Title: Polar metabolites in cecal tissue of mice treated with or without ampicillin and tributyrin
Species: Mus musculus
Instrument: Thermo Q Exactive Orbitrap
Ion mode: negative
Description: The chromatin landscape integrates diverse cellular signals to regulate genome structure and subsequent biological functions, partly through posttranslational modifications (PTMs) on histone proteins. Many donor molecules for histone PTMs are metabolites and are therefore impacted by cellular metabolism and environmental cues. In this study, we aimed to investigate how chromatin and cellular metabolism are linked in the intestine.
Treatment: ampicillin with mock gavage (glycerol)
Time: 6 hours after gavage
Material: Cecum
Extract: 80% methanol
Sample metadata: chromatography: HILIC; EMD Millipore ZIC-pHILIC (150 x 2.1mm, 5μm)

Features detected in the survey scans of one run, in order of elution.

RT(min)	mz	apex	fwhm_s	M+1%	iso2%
8.48	61.008	1.6e5	12	-	-
8.48	293.997	5.7e4	25	-	-
8.48	143.071	5.1e4	96	-	-
8.48	116.007	3.3e4	52	-	-
8.51	60.978	1.2e5	6	-	-
8.51	157.013	9.6e4	27	-	-
8.51	114.936	8.0e4	10	-	-
8.51	190.051	6.6e4	15	-	-
8.51	201.088	5.0e4	27	-	-
8.51	94.993	3.8e4	65	-	-
8.51	170.082	3.6e4	86	-	-
8.51	327.232	3.3e4	8	-	-
8.52	669.306	3.6e4	44	68	-
8.54	143.035	3.6e4	15	-	-
8.61	65.014	3.6e5	8	-	-
8.61	91.030	2.6e5	8	-	-
8.61	68.014	2.5e5	8	-	-
8.61	66.010	2.4e5	8	-	-
8.61	107.044	2.2e5	8	-	-
8.61	65.998	2.1e5	8	-	-
8.61	120.057	2.0e5	8	-	-
8.61	133.052	1.6e5	8	-	-
8.61	60.977	1.6e5	12	-	-
8.61	131.036	1.5e5	8	-	-
8.61	122.036	1.5e5	8	-	-
8.61	148.052	1.5e5	10	-	-
8.61	69.009	1.2e5	8	-	-
8.61	147.068	1.1e5	8	-	-
8.61	90.010	1.1e5	8	-	-
8.61	93.009	9.3e4	8	-	-
8.61	81.046	9.2e4	10	-	-
8.61	134.072	8.8e4	8	-	-
8.61	162.067	7.5e4	8	-	-
8.61	177.078	6.5e4	8	-	-
8.61	116.025	5.9e4	8	-	-
8.61	84.020	5.6e4	6	-	-
8.61	189.078	5.4e4	8	-	-
8.61	94.005	5.1e4	8	-	-
8.61	172.063	4.6e4	8	-	-
8.61	87.045	4.3e4	48	-	-
8.61	173.083	4.2e4	17	-	-
8.61	376.278	4.2e4	38	-	-
8.61	67.019	4.1e4	76	-	-
8.61	104.026	3.7e4	8	-	-
8.64	95.986	4.6e4	31	-	-
8.64	179.035	3.5e4	27	-	-
8.64	168.050	3.4e4	23	-	-
8.67	100.986	4.6e4	92	-	-
8.67	60.962	3.6e4	23	-	-
8.70	61.008	1.5e5	10	-	-
8.70	91.030	1.1e5	6	-	-
8.70	123.902	6.1e4	21	-	-
8.74	459.094	2.1e5	17	25	-
8.77	82.041	3.2e5	12	-	-
8.77	73.001	2.2e5	36	-	-
8.77	66.010	1.2e5	8	-	-
8.77	86.025	8.1e4	67	-	-
8.77	167.058	4.1e4	117	-	-
8.77	156.067	3.9e4	113	-	-
8.77	107.038	3.9e4	8	-	-
8.77	110.044	3.5e4	8	-	-
8.80	60.979	4.8e4	8	-	-
8.80	92.007	3.3e4	42	-	-
8.81	528.264	1.6e5	17	29	-
8.83	57.034	2.0e5	113	-	-
8.83	61.008	1.6e5	8	-	-
8.83	114.936	7.6e4	12	-	-
8.83	56.996	7.0e4	74	-	-
8.83	178.054	3.8e4	80	-	-
8.84	814.897	4.6e4	29	80	-
8.86	102.056	2.6e5	69	-	-
8.86	160.061	2.0e5	25	-	-
8.86	296.617	8.7e4	19	-	-
8.86	133.014	5.9e4	34	-	-
8.86	209.067	5.7e4	25	-	-
8.86	60.931	4.3e4	11	-	-
8.86	258.146	3.9e4	10	-	-
8.86	338.197	3.7e4	57	-	-
8.87	654.301	5.9e4	36	79	-
8.90	192.023	1.7e5	126	-	-
8.90	118.041	1.4e5	10	-	-
8.90	107.025	1.4e5	42	-	-
8.90	93.009	8.3e4	6	-	-
8.90	134.072	7.9e4	32	-	-
8.90	345.228	6.6e4	29	-	-
8.90	162.067	5.3e4	10	-	-
8.90	173.046	4.2e4	32	-	-
8.90	67.030	3.7e4	8	-	-
8.90	213.089	3.3e4	8	-	-
8.90	677.303	1.2e5	29	65	-
8.93	114.020	7.0e4	59	-	-
8.93	94.005	4.9e4	15	-	-
8.93	60.962	3.8e4	27	-	-
8.93	123.020	3.6e4	31	-	-
8.96	80.012	3.3e4	19	-	-
8.99	111.009	3.0e5	31	-	-
8.99	132.012	2.6e5	19	-	-
8.99	114.936	7.7e4	10	-	-
8.99	226.996	7.0e4	31	-	-
8.99	136.019	4.0e4	13	-	-
